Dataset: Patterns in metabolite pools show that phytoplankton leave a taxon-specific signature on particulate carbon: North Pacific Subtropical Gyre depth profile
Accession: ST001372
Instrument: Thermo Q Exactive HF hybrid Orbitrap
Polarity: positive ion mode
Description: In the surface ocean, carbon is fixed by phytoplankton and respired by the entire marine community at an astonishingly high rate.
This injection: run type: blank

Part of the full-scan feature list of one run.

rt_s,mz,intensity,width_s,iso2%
1,159.030,7.3e5,2,-
2,101.097,3.7e6,5,-
3,91.055,1.1e6,4,-
4,123.079,1.9e7,2,-
4,124.087,1.6e7,1,-
4,158.027,1.5e7,5,4
4,141.001,3.9e6,5,-
4,112.051,2.0e6,2,-
4,216.096,8.7e5,2,-
5,111.021,2.3e6,1,-
5,139.988,9.1e5,1,-
5,156.991,8.0e5,1,-
6,95.050,6.8e6,19,-
6,118.065,5.0e6,11,-
6,113.964,4.6e6,6,-
6,110.020,4.1e6,30,-
6,158.962,1.2e6,3,-
6,131.974,1.0e6,11,-
6,125.082,8.7e5,3,-
6,199.988,6.5e5,30,-
6,113.071,1.5e6,31,-
6,140.082,1.5e6,32,-
6,100.040,7.0e5,33,-
6,197.104,6.5e5,8,-
7,126.103,2.0e6,3,-
7,99.056,2.0e6,34,-
9,128.118,8.0e5,6,-
9,115.076,7.1e5,12,-
10,136.022,7.7e5,13,-
11,101.071,5.0e6,33,-
11,228.069,2.7e6,1,-
11,102.092,2.5e6,17,-
11,126.103,2.1e6,3,-
11,98.072,1.7e6,33,-
11,231.116,1.1e6,1,-
11,230.085,1.0e6,2,-
11,103.051,1.0e6,6,-
11,94.066,7.1e5,16,-
12,128.118,8.1e5,3,-
12,99.081,6.9e5,15,-
14,128.118,8.7e5,1,-
15,142.098,7.7e5,11,-
16,163.133,5.2e6,31,-
16,100.076,5.0e6,1,-
16,228.069,4.8e6,1,-
16,126.103,3.6e6,24,20
16,127.039,3.3e6,1,-
16,111.092,3.3e6,33,-
16,136.062,3.2e6,1,-
16,114.092,3.1e6,25,-
16,182.985,2.9e6,30,-
16,230.085,2.9e6,1,-
16,167.013,2.7e6,25,-
16,171.149,2.2e6,28,-
16,110.061,2.0e6,1,-
16,141.047,1.9e6,2,-
16,130.087,1.7e6,1,-
16,116.071,1.6e6,30,-
16,102.055,1.4e6,31,-
16,195.123,1.4e6,1,-
16,129.066,1.3e6,32,-
16,96.045,1.2e6,1,-
16,97.077,1.2e6,31,-
16,170.027,1.2e6,1,-
16,122.072,1.1e6,15,-
16,112.087,1.1e6,2,-
16,127.087,1.0e6,31,-
16,104.071,1.0e6,28,-
16,114.067,9.5e5,32,-
16,100.113,9.4e5,1,-
16,125.071,9.0e5,2,-
16,123.056,8.7e5,1,-
16,126.055,8.6e5,1,-
16,112.076,8.5e5,1,-
16,113.060,8.3e5,2,-
16,126.067,7.6e5,1,-
16,98.061,7.5e5,1,-
16,115.051,7.3e5,33,-
16,116.107,7.2e5,1,-
16,128.082,6.8e5,5,-
16,111.056,6.8e5,1,-
16,110.072,6.6e5,1,-
17,154.990,4.0e6,30,-
18,128.119,9.8e5,4,-
18,102.034,2.9e6,28,-
19,139.018,1.0e6,27,-
32,97.992,8.4e5,30,-
33,131.082,3.9e6,32,-
33,103.087,1.3e6,34,-
33,117.066,9.9e5,33,-
33,147.077,9.9e5,31,-
33,142.098,8.6e5,20,-
35,123.041,8.7e5,1,-
37,262.888,6.4e6,1,-
37,257.933,8.8e5,1,-
37,164.921,1.8e7,1,-
37,142.939,9.7e6,1,-
37,166.916,7.7e5,1,-
37,222.879,3.0e6,1,-
37,290.867,2.1e6,1,-
37,300.896,1.6e6,1,-
37,358.854,1.3e6,1,-
37,224.876,1.0e6,1,-
37,292.864,6.6e5,1,-
38,280.838,1.2e6,1,-
38,348.825,8.7e5,1,-
38,282.835,7.9e5,1,-
38,362.927,7.3e5,1,-
38,416.813,6.8e5,1,-
39,256.821,1.4e7,2,-
39,254.824,1.1e7,2,-
39,314.779,9.2e6,2,-
39,382.767,7.6e6,2,-
39,196.865,7.1e6,2,-
39,258.818,7.0e6,2,-
39,372.738,6.9e6,2,-
39,198.862,6.8e6,2,-
39,138.907,6.3e6,2,-
39,374.735,6.0e6,2,-
39,316.777,5.8e6,2,-
39,440.726,5.7e6,2,-
39,312.782,5.6e6,2,-
39,430.697,5.2e6,2,-
39,432.694,4.9e6,2,-
39,380.770,4.7e6,2,-
39,140.904,4.4e6,2,-
39,442.723,4.3e6,2,-
39,498.684,3.9e6,2,-
39,370.741,3.7e6,2,-
39,500.681,3.6e6,2,-
39,490.653,3.6e6,1,-
39,488.656,3.2e6,1,-
39,438.729,2.8e6,2,-
39,558.640,2.7e6,2,-
39,434.691,2.5e6,2,-
39,548.611,2.4e6,1,-
39,556.643,2.4e6,2,-
39,428.700,2.4e6,1,-
39,200.859,2.3e6,2,-
39,376.732,2.2e6,2,-
39,492.650,2.2e6,2,-
39,616.599,2.1e6,2,-
39,502.679,2.0e6,2,-
39,546.614,1.9e6,1,-
39,606.570,1.9e6,1,-
39,444.720,1.8e6,2,-
39,560.637,1.8e6,2,-
39,318.774,1.7e6,2,-
39,550.609,1.7e6,1,-
39,614.602,1.6e6,2,-
39,618.596,1.6e6,2,-
39,674.557,1.5e6,2,-
39,496.687,1.5e6,2,-
39,608.567,1.5e6,1,-
39,260.815,1.4e6,2,-
39,604.573,1.3e6,1,-
39,742.545,1.2e6,2,-
39,676.555,1.2e6,2,-
39,732.516,1.1e6,2,-
39,782.443,1.1e6,1,-
39,486.659,1.1e6,2,-
39,682.589,1.1e6,2,-
39,792.472,1.1e6,1,-
39,734.513,1.0e6,1,-
39,744.542,1.0e6,2,-
39,666.526,1.0e6,1,-
39,800.504,9.9e5,2,-
39,554.646,9.7e5,2,-
39,664.529,9.6e5,1,-
39,672.560,9.6e5,2,-
39,780.446,9.5e5,1,-
39,790.475,9.5e5,2,-
39,552.606,9.2e5,1,-
39,610.564,9.1e5,1,-
39,784.440,8.8e5,1,-
39,494.647,8.8e5,1,-
39,802.501,8.4e5,2,-
39,436.688,7.5e5,2,-
39,662.532,7.4e5,1,-
39,544.617,7.4e5,1,-
39,142.901,7.3e5,2,-
39,794.469,7.1e5,1,-
39,620.593,7.0e5,2,-
39,730.519,6.9e5,1,-
39,678.552,6.8e5,2,-
39,736.510,6.8e5,2,-
39,562.634,6.6e5,2,-
39,668.523,6.6e5,1,-
39,264.853,8.7e6,2,-
39,266.850,8.5e6,2,-
39,324.808,8.1e6,2,-
39,322.811,6.4e6,2,-
39,384.764,4.9e6,2,-
39,326.805,3.9e6,2,-
39,510.710,2.8e6,2,-
39,268.847,2.8e6,2,-
39,566.672,2.3e6,2,-
39,568.669,2.3e6,2,-
39,626.628,1.7e6,2,-
39,506.716,1.7e6,2,-
